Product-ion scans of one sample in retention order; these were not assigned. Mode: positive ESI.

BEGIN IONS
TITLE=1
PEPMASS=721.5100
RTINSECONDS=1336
253.244 13
372.987 10
465.256 13
475.399 11
477.412 12
479.352 17
483.413 10
553.564 13
591.595 24
593.605 12
633.520 11
636.339 48
637.113 11
643.418 11
661.458 53
662.606 12
663.370 54
673.425 12
685.545 12
691.000 17
703.450 100
704.462 29
END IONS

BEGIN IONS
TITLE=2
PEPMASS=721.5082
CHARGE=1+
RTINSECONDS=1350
105.018 54
123.966 54
166.051 50
272.753 52
357.146 73
371.164 100
387.141 78
553.229 59
584.757 65
588.351 59
633.742 58
END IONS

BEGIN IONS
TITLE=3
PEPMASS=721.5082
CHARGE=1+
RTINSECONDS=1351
387.264 16
465.403 26
475.387 15
495.463 19
509.622 23
523.191 17
533.429 15
535.371 19
571.791 16
591.447 35
603.484 23
636.452 68
637.142 28
661.374 76
663.236 45
664.132 20
675.566 31
685.268 56
702.706 29
703.552 100
704.546 55
713.269 17
END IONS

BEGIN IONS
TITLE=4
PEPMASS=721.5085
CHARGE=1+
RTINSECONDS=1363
313.128 2
465.365 2
469.094 2
519.449 2
533.349 2
549.538 2
591.476 2
595.459 2
633.112 2
636.362 5
637.130 4
649.940 4
660.547 2
661.503 7
663.175 9
675.573 2
685.456 4
702.610 3
703.505 12
704.217 5
704.846 2
721.499 100
END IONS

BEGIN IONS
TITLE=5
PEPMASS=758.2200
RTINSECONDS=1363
147.066 15
149.045 40
167.056 4
207.033 7
221.085 43
225.043 21
239.096 11
267.000 5
281.052 100
285.011 6
295.104 5
299.062 55
326.967 8
341.019 61
344.977 8
355.071 48
359.029 38
400.985 4
415.038 62
429.090 31
475.004 7
503.109 12
END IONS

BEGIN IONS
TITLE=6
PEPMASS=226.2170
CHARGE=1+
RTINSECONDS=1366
57.985 2
83.119 3
100.134 100
109.070 3
127.148 4
140.148 5
141.098 50
150.173 15
155.146 7
166.117 68
167.157 53
168.209 15
169.210 9
180.172 4
181.149 4
185.140 4
193.047 6
198.025 3
208.249 48
209.158 11
226.220 100
END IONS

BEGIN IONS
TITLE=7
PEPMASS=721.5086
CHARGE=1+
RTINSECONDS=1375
279.290 3
401.194 2
437.412 3
463.479 1
521.250 2
591.189 4
603.456 2
619.648 1
636.378 6
637.049 3
645.484 2
646.527 2
661.291 11
662.488 2
663.463 8
677.246 2
685.562 2
695.292 2
702.876 5
703.557 7
704.653 5
721.507 100
END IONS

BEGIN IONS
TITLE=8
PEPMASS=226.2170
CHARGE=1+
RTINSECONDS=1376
58.036 5
72.071 8
100.121 100
123.157 14
141.088 67
150.157 11
155.155 3
166.185 72
167.211 55
180.151 6
182.098 2
184.151 5
184.965 5
193.101 2
194.188 2
208.190 34
209.266 10
END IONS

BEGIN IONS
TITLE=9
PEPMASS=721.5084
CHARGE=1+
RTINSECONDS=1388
371.302 10
387.177 11
478.839 10
481.325 11
517.078 10
591.584 10
593.459 11
603.335 10
607.429 11
632.925 13
635.496 22
636.763 70
644.221 10
646.939 12
649.843 15
658.519 15
661.414 78
662.523 21
663.455 68
685.508 35
703.389 100
704.601 55
END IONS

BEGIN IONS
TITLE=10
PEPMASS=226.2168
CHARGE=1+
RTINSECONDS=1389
100.123 100
100.945 3
126.148 3
141.111 61
142.138 4
150.122 19
166.118 67
167.188 63
168.219 19
183.229 3
193.172 3
208.180 44
209.231 10
END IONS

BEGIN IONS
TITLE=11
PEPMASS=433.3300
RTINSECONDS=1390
98.984 55
149.024 100
177.027 5
183.989 4
208.953 13
210.951 14
213.222 4
373.125 5
401.309 4
416.054 6
END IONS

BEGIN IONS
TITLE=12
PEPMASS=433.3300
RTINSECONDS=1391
99.091 21
127.105 72
141.116 86
149.034 17
167.148 3
181.226 2
275.085 100
287.275 3
289.105 94
293.186 22
303.269 3
307.177 23
320.812 9
323.034 8
351.328 3
373.188 9
374.108 2
375.097 5
389.195 2
397.313 7
415.235 19
416.225 26
END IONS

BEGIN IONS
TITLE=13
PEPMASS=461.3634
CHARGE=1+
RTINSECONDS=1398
83.093 6
85.092 40
97.117 3
99.095 47
141.118 82
148.952 7
155.144 64
289.100 100
303.103 92
307.176 45
321.152 30
401.304 4
403.207 4
443.268 8
452.930 6
END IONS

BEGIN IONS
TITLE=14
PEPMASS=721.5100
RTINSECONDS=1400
387.150 24
481.434 16
493.291 14
519.271 17
531.335 11
541.933 14
591.467 11
595.335 18
603.386 19
604.169 11
633.492 14
636.595 58
661.480 67
662.773 17
663.437 31
685.603 44
686.591 16
691.648 11
702.958 55
703.708 100
704.538 28
713.082 17
END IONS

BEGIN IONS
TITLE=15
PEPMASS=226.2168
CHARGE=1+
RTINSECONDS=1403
100.100 100
123.120 17
129.043 2
140.183 3
141.166 69
150.174 14
153.201 2
166.195 80
167.167 53
168.202 29
169.187 9
180.217 4
183.225 4
184.108 8
185.117 4
190.016 3
193.239 3
208.161 41
209.210 11
END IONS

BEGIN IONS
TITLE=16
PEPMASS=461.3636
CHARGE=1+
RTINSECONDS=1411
83.098 8
85.087 39
99.103 42
141.133 80
149.057 9
155.116 60
167.068 3
255.193 3
289.082 100
303.136 95
307.170 42
321.178 27
375.943 3
401.144 5
403.233 7
443.263 10
444.296 4
452.670 6
END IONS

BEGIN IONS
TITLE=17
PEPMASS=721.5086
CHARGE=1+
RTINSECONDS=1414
373.325 16
483.346 11
493.404 13
563.361 11
578.942 10
591.299 17
595.391 12
633.431 26
635.571 17
636.285 29
637.081 21
639.548 10
661.292 47
662.289 14
663.462 68
665.874 10
677.457 12
685.463 51
702.814 35
703.686 100
704.547 28
712.789 18
END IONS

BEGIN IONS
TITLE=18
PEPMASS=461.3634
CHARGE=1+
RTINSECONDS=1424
83.052 7
85.102 37
99.088 39
113.130 6
141.087 86
149.042 10
155.082 59
167.171 3
255.198 3
289.046 100
303.103 84
307.194 39
321.140 25
401.089 7
403.156 5
425.244 2
443.308 12
444.348 3
452.822 6
END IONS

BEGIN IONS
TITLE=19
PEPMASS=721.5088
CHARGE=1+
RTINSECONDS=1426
136.098 50
171.939 70
219.189 62
244.798 57
252.072 54
257.732 53
267.957 71
357.147 73
371.161 100
372.404 60
373.120 92
387.141 64
402.004 62
496.968 61
END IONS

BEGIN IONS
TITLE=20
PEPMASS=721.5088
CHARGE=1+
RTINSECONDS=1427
252.246 17
410.367 28
479.280 15
481.413 16
493.502 14
531.246 14
591.385 27
595.385 18
633.459 16
636.354 48
637.091 42
645.363 18
658.434 16
661.430 99
662.245 34
663.344 88
677.112 25
685.502 39
686.635 22
702.679 61
703.614 100
704.515 45
END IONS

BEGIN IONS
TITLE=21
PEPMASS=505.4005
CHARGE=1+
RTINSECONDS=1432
253.013 11
281.031 4
305.216 5
313.289 4
379.155 5
387.152 6
417.378 5
420.918 10
443.278 4
445.302 23
446.234 9
447.119 19
447.945 8
461.161 6
463.475 5
464.144 6
469.516 17
477.334 7
487.393 33
488.315 21
496.241 8
497.101 100
END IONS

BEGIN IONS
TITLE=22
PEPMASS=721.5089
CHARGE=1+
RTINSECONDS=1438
178.865 53
182.103 48
186.917 50
198.925 67
262.127 50
270.743 61
371.166 100
379.989 67
387.136 89
399.105 49
415.827 56
424.252 59
432.971 46
436.164 60
593.164 65
END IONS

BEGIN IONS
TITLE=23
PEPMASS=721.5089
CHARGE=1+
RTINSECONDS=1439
283.250 9
307.110 8
309.191 10
359.199 8
373.068 14
560.421 8
589.371 9
591.423 19
595.374 9
632.713 9
633.525 10
636.354 27
637.098 10
661.238 33
661.921 11
663.054 40
675.606 10
685.594 22
691.341 18
703.328 100
704.239 39
704.843 26
END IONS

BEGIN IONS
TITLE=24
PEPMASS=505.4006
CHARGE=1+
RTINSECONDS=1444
253.118 7
266.984 6
283.144 5
317.318 5
318.975 6
389.047 7
393.013 4
405.421 4
417.437 12
420.028 7
420.946 8
443.432 6
445.488 12
446.453 5
447.223 26
467.176 4
469.341 5
473.068 4
487.379 41
488.341 27
496.846 100
497.490 47
END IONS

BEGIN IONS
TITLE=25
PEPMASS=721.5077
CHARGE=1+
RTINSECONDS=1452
149.156 49
154.203 59
247.173 48
309.278 100
321.212 84
337.311 98
401.137 61
421.336 47
467.145 55
524.400 60
END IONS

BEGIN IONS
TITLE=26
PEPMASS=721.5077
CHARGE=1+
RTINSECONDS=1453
337.341 26
455.000 22
551.191 20
563.466 17
581.404 26
594.504 21
595.427 21
618.498 16
636.414 75
637.248 19
660.981 41
661.710 99
663.378 100
664.304 19
677.298 23
685.711 25
687.025 17
691.441 18
702.750 44
703.785 100
704.597 82
713.103 22
END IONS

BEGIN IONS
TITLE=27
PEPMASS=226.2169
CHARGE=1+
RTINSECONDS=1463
58.039 3
100.124 100
123.157 20
127.140 4
140.145 8
141.182 51
150.137 11
155.189 9
166.106 89
168.203 32
169.202 13
180.189 4
183.986 15
185.135 7
208.156 47
209.251 15
END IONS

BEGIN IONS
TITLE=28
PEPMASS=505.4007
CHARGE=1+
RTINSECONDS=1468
209.103 3
253.098 8
283.216 3
371.097 4
375.356 3
387.306 3
421.265 5
429.280 4
431.256 3
445.235 13
446.194 4
447.257 13
448.369 4
449.457 3
463.315 3
464.262 3
469.274 6
470.326 3
487.310 28
488.296 18
497.088 91
505.395 100
END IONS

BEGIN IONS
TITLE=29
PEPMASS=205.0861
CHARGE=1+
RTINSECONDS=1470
177.092 25
205.086 100
END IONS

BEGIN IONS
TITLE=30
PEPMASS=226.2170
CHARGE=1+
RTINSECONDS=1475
86.108 97
100.136 100
109.148 2
123.125 22
136.084 3
137.129 2
138.152 5
141.172 55
150.157 16
151.143 3
166.118 76
168.176 25
169.155 8
180.157 3
184.219 5
185.119 2
198.201 4
208.197 52
209.213 12
END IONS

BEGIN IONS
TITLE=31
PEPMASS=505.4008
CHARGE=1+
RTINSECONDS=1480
221.080 3
253.054 12
269.117 3
320.055 3
377.873 3
379.267 3
384.272 3
411.438 3
413.130 3
417.409 5
445.083 12
446.074 4
447.192 19
461.314 3
464.242 3
469.384 3
470.273 5
487.319 31
488.246 15
497.014 100
497.907 6
505.407 71
END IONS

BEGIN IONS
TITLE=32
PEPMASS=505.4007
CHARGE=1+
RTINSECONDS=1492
253.088 10
320.078 5
321.131 7
351.342 3
385.184 3
387.194 3
405.344 5
418.320 8
420.174 10
434.441 4
440.759 3
445.143 14
446.116 4
447.197 12
448.254 4
461.352 6
464.186 4
487.344 30
488.431 16
497.009 100
499.042 5
505.393 74
END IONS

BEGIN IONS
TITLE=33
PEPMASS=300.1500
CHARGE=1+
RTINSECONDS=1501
199.246 10
208.193 9
218.209 10
225.225 11
226.192 14
241.781 21
243.145 7
245.110 18
254.262 16
258.191 23
268.203 11
282.178 42
283.228 100
END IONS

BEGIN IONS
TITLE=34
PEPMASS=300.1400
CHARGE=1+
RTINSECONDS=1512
155.060 1
156.127 1
174.096 1
208.977 1
225.176 1
241.047 1
245.007 3
252.096 1
265.263 1
280.952 1
282.155 5
283.153 7
283.829 1
300.136 100
END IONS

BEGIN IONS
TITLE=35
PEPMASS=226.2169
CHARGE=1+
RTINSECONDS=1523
100.119 100
124.106 2
125.016 3
127.098 5
140.114 13
141.111 59
142.033 3
150.076 9
152.134 3
166.128 82
167.192 58
168.177 28
169.196 7
180.158 10
184.167 10
184.884 4
192.114 3
208.125 33
209.207 17
END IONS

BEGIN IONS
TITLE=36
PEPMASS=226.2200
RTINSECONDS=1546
72.071 15
86.095 89
100.116 100
111.129 2
122.117 2
123.129 21
126.152 3
128.154 3
140.147 6
141.100 63
142.150 3
150.159 13
154.127 2
165.214 5
166.112 94
167.148 61
170.201 2
180.204 2
184.215 8
185.038 5
208.156 27
209.203 10
END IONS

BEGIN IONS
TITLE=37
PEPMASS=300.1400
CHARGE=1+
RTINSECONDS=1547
180.051 7
183.977 8
189.134 10
199.201 5
215.003 12
223.100 13
238.016 9
240.225 18
242.056 12
243.086 6
245.061 33
254.317 25
255.076 6
256.190 12
258.093 5
259.094 8
265.252 27
282.128 77
283.124 100
END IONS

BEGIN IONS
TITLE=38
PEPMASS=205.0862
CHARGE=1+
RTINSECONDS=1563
187.147 17
205.086 100
END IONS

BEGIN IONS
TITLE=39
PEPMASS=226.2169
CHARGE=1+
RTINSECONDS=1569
86.104 100
100.080 98
109.131 4
122.161 2
123.130 17
124.144 3
126.074 4
140.118 9
142.125 4
150.177 10
151.105 3
155.122 6
165.146 2
166.133 85
167.126 61
169.155 8
180.094 6
183.100 2
185.057 3
198.124 3
208.128 34
209.153 8
END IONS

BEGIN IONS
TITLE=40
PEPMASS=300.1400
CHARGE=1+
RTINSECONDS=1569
168.152 9
172.024 18
210.191 24
225.272 10
241.095 54
245.121 17
255.223 28
256.171 20
264.231 27
272.212 10
282.255 69
283.154 100
END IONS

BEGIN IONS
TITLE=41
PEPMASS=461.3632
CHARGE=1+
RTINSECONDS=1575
83.118 6
85.090 35
97.132 4
99.098 40
113.108 7
141.094 78
149.079 10
155.093 59
167.021 2
289.043 100
289.770 2
303.097 86
307.146 36
321.178 28
401.193 7
403.207 6
405.225 3
417.280 2
425.262 3
443.264 9
452.899 7
END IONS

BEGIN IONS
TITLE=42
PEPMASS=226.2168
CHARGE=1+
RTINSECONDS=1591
72.100 16
86.093 92
100.125 97
123.141 23
126.169 5
127.126 4
141.091 73
142.177 3
152.197 3
155.196 5
165.199 3
166.105 84
167.164 61
168.192 31
169.154 5
170.214 2
184.130 6
185.058 4
190.224 2
208.125 30
209.245 10
226.213 100
END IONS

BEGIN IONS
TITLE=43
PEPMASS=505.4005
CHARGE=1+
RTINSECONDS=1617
251.773 6
253.030 23
265.184 4
266.994 4
269.137 6
320.147 4
355.175 5
371.296 8
387.218 6
405.219 5
421.131 5
429.411 4
445.363 10
446.295 5
447.209 19
459.408 4
461.993 4
468.927 4
487.365 33
488.329 17
489.472 6
497.097 100
END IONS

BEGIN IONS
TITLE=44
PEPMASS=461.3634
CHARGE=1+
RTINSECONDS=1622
83.094 8
85.086 40
97.077 3
99.081 48
113.123 7
141.082 79
148.991 14
155.072 66
167.119 3
289.090 100
303.057 94
303.670 3
307.139 32
321.160 31
401.054 6
403.225 6
443.243 8
444.336 2
452.986 4
END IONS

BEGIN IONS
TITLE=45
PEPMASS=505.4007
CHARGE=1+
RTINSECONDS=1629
159.188 3
253.029 31
283.160 3
295.258 3
311.327 5
341.356 3
377.221 3
378.327 4
385.688 4
389.340 4
393.930 4
421.322 3
444.442 6
445.434 16
446.219 5
447.200 10
448.097 4
460.000 5
470.673 4
487.394 23
488.359 17
496.968 100
END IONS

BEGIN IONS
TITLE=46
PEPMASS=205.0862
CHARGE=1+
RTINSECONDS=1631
124.874 24
205.087 100
END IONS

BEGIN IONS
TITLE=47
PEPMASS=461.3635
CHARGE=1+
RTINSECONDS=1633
83.104 8
85.084 41
97.058 5
113.079 6
141.094 93
149.067 9
155.093 61
167.063 3
287.706 2
289.076 100
303.047 96
307.142 37
321.249 28
401.242 4
403.172 7
443.184 11
444.161 4
452.913 4
END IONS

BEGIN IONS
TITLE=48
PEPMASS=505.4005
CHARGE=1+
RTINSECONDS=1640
133.146 3
137.122 3
253.095 17
269.067 4
271.204 3
348.948 4
377.381 3
391.332 3
397.430 4
421.241 3
431.301 7
432.319 3
445.189 15
446.273 3
447.236 10
459.520 4
460.690 6
463.302 5
475.359 3
487.454 42
488.303 12
497.079 100
END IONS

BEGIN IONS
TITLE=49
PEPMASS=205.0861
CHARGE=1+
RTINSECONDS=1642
182.233 23
205.087 100
END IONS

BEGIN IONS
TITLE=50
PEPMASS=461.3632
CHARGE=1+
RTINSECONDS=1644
85.083 42
99.086 40
113.097 8
141.117 77
149.064 11
155.103 68
167.201 3
286.776 2
288.254 8
289.158 100
302.263 7
303.150 83
307.149 39
321.220 26
401.326 4
403.146 5
443.425 8
452.930 4
END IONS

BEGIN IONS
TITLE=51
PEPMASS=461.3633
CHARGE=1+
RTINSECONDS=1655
85.118 38
99.115 50
141.131 85
148.998 11
155.140 69
167.092 2
288.084 6
289.177 97
303.133 100
307.182 35
321.213 30
387.302 3
401.193 7
403.248 5
443.359 13
444.299 3
452.881 10
END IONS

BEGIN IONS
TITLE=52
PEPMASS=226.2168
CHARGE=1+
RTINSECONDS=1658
72.101 12
86.086 96
100.101 100
123.139 16
126.135 4
140.097 14
141.181 59
155.199 3
166.066 83
167.149 55
168.099 29
169.177 13
180.187 3
185.052 2
194.225 3
208.116 26
209.185 12
END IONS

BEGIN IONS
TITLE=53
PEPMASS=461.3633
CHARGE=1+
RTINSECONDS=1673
83.094 11
85.098 42
99.073 38
113.102 6
141.091 76
148.975 10
155.082 62
167.075 2
287.994 4
289.129 100
289.757 2
303.155 78
307.144 32
321.152 26
401.152 5
403.155 4
443.345 9
444.316 3
452.938 9
461.358 20
END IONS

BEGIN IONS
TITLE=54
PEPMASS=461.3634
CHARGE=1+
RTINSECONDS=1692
83.086 7
99.086 45
113.142 10
141.132 73
149.012 9
155.133 68
167.105 3
287.750 2
289.102 100
303.127 82
307.150 35
321.217 24
401.244 5
403.030 8
443.332 8
444.376 3
452.862 5
END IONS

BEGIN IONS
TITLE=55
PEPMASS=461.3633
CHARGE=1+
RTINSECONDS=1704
83.065 8
85.089 40
99.117 39
141.109 85
149.003 8
167.057 2
289.121 100
301.155 3
303.085 94
307.191 35
321.150 29
401.140 7
403.088 12
443.322 8
444.252 5
452.861 10
END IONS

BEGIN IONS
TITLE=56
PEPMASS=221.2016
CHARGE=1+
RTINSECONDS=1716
122.991 2
130.936 1
134.995 1
150.057 2
155.172 4
158.035 1
159.171 4
161.098 10
162.029 9
163.189 3
164.169 2
165.152 4
167.079 1
173.071 4
175.130 6
179.162 5
185.116 3
203.183 22
204.179 12
206.118 1
219.192 2
221.198 100
END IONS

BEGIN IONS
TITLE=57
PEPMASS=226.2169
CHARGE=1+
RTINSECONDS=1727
57.959 2
100.137 92
123.131 26
124.143 2
126.108 3
128.136 2
140.176 14
141.122 49
155.185 5
165.104 4
166.128 100
167.198 92
169.136 11
180.192 6
185.149 5
191.192 2
193.215 5
198.255 2
208.209 36
209.181 13
END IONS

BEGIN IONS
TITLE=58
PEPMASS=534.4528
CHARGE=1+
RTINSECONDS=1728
186.090 37
256.277 11
377.297 11
384.220 14
385.238 28
417.045 12
433.391 12
447.191 11
449.112 25
450.128 15
453.186 17
474.417 27
475.379 38
476.286 46
477.227 40
491.274 14
493.258 18
498.203 11
499.314 28
516.426 71
517.257 100
526.124 11
END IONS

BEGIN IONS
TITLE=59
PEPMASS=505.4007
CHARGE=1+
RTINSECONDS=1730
253.033 6
283.296 9
317.144 8
330.992 8
348.351 8
371.068 10
385.967 6
403.261 6
421.052 18
423.204 9
429.011 7
433.146 6
445.239 19
446.501 15
447.174 40
448.148 13
461.166 12
463.410 11
487.548 46
488.303 16
496.802 100
497.493 57
END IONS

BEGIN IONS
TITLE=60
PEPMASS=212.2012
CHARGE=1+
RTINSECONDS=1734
57.953 15
72.096 100
100.140 80
113.123 2
116.101 3
123.131 25
124.161 5
125.093 3
126.159 11
127.059 10
136.152 3
137.114 3
141.143 89
142.170 2
148.075 2
156.071 2
169.214 4
170.206 10
171.095 2
179.180 4
194.066 21
195.247 15
END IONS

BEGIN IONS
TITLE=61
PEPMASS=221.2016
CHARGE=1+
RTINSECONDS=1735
95.111 7
105.062 10
119.070 9
125.169 12
136.175 7
142.029 4
150.108 7
151.148 4
161.099 46
162.008 54
163.172 14
164.125 4
165.137 16
173.139 30
175.106 40
179.172 18
179.971 14
181.023 4
189.096 5
193.145 47
203.207 100
204.140 50
END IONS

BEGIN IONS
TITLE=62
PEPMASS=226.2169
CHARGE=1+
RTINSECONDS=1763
58.054 2
86.101 100
100.113 91
126.939 6
127.952 3
136.166 3
141.166 51
150.094 12
155.158 7
164.160 3
166.069 88
167.130 89
168.134 34
180.215 6
184.216 7
185.107 4
208.129 33
209.161 9
END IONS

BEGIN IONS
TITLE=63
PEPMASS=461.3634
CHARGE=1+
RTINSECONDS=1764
99.087 48
141.141 100
149.026 11
155.173 72
167.062 3
289.172 87
301.054 3
303.081 90
307.190 47
321.223 34
343.262 2
345.225 2
373.324 2
401.215 8
402.216 3
403.167 20
442.455 2
443.379 14
444.496 3
452.884 12
END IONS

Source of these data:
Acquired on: LTQ Velos ETD
Sample: method: LC-MS/MS lipidomics, positive mode; run type: blank
Title: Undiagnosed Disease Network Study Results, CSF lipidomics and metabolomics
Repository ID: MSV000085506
